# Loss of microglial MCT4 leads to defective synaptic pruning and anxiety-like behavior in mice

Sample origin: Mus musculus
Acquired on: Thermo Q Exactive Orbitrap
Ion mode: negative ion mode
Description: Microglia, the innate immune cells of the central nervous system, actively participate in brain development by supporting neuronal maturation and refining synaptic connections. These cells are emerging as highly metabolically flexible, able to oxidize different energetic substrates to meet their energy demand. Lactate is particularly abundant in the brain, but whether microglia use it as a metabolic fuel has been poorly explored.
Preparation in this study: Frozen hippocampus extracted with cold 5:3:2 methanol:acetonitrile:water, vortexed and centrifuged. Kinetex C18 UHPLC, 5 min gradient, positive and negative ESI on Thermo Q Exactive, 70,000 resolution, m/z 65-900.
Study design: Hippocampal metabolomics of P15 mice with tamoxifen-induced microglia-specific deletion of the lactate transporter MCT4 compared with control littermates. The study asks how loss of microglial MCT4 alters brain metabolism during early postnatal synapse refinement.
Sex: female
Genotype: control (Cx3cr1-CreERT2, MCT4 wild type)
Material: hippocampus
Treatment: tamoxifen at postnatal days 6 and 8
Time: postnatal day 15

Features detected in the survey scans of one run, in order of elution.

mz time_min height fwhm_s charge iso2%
91.029 0.07 7.3e4 3 - -
114.055 0.08 3.5e3 22 - -
270.974 0.08 3.1e3 4 - -
104.017 0.09 4.1e3 4 - -
223.019 0.09 3.2e3 2 - -
158.949 0.11 3.0e3 4 - -
283.264 0.12 4.3e3 23 - -
189.974 0.12 2.8e3 4 - -
116.931 0.13 6.1e3 21 - -
143.020 0.13 3.9e3 17 - -
247.886 0.13 3.9e3 8 - -
178.932 0.13 3.3e3 4 - -
302.963 0.13 3.0e3 6 - -
168.027 0.13 2.8e3 9 - -
91.029 0.13 7.1e4 6 - -
134.895 0.13 3.1e3 5 - -
151.039 0.13 2.6e3 3 - -
213.934 0.14 3.3e3 8 - -
171.005 0.15 2.8e3 16 - -
299.098 0.16 3.1e3 23 - -
102.955 0.17 3.1e3 10 - -
96.959 0.18 5.9e4 6 - -
91.920 0.19 3.7e3 7 - -
100.932 0.19 2.7e3 5 - -
171.019 0.20 4.2e3 21 - -
183.076 0.20 3.6e3 13 - -
147.030 0.21 2.8e3 4 - -
200.910 0.22 3.0e3 13 - -
118.031 0.22 2.8e3 14 - -
96.959 0.23 6.5e4 3 - -
83.026 0.23 4.7e3 6 - -
184.895 0.23 3.8e3 10 - -
154.050 0.23 3.6e3 15 - -
151.039 0.23 3.4e3 14 - -
157.068 0.23 2.8e3 5 - -
191.983 0.24 3.0e3 5 - -
232.869 0.24 2.9e3 4 - -
116.971 0.25 3.5e3 21 - -
92.024 0.25 7.8e4 5 - -
95.979 0.25 7.0e4 3 - -
83.049 0.25 3.4e3 12 - -
130.058 0.25 3.0e3 3 - -
265.896 0.25 2.8e3 17 - -
108.027 0.25 2.7e3 3 - -
159.101 0.26 2.7e3 6 - -
200.985 0.28 4.2e3 14 - -
102.055 0.28 3.5e3 6 - -
200.892 0.28 3.3e3 5 - -
173.081 0.29 3.3e3 11 - -
157.050 0.29 2.7e3 8 - -
208.903 0.30 4.3e3 11 - -
237.974 0.30 3.4e3 4 - -
91.029 0.31 7.3e4 10 - -
106.917 0.31 4.3e3 19 - -
241.217 0.31 4.0e3 24 - -
92.973 0.31 3.7e3 4 - -
196.909 0.31 3.6e3 5 - -
172.141 0.31 3.3e3 16 - -
208.934 0.31 3.1e3 4 - -
92.024 0.31 7.3e4 17 - -
95.979 0.31 6.8e4 14 - -
176.933 0.31 3.8e3 21 - -
177.040 0.31 3.5e3 8 - -
113.988 0.31 3.3e3 14 - -
99.005 0.32 7.0e4 21 - -
140.070 0.32 3.2e3 13 - -
302.963 0.32 2.8e3 5 - -
199.918 0.33 4.8e3 21 - -
199.133 0.33 4.5e3 14 - -
136.039 0.33 4.2e3 12 - -
115.002 0.33 4.0e3 9 - -
289.945 0.33 3.9e3 11 - -
238.912 0.33 3.7e3 17 - -
162.954 0.33 3.6e3 14 - -
293.891 0.33 3.4e3 10 - -
184.895 0.34 4.1e3 11 - -
165.040 0.35 4.3e3 11 - -
85.998 0.35 3.6e3 4 - -
303.961 0.35 3.2e3 7 - -
183.102 0.35 3.2e3 12 - -
146.965 0.35 2.9e3 5 - -
167.045 0.35 2.6e3 7 - -
96.959 0.36 6.6e4 10 - -
184.072 0.36 3.9e3 18 - -
165.931 0.36 3.8e3 15 - -
193.926 0.37 5.8e3 17 - -
218.949 0.37 3.4e3 11 - -
144.029 0.37 2.9e3 3 - -
116.931 0.37 6.8e3 17 - -
247.886 0.37 3.9e3 15 - -
106.013 0.37 3.0e3 20 - -
100.998 0.38 6.8e4 8 - -
80.000 0.38 6.0e3 9 - -
307.907 0.38 4.1e3 26 - -
222.961 0.38 3.1e3 11 - -
116.024 0.38 2.8e3 5 - -
94.982 0.39 9.9e3 11 - -
115.002 0.39 3.7e3 7 - -
289.897 0.39 3.6e3 26 - -
85.003 0.40 6.1e4 14 - -
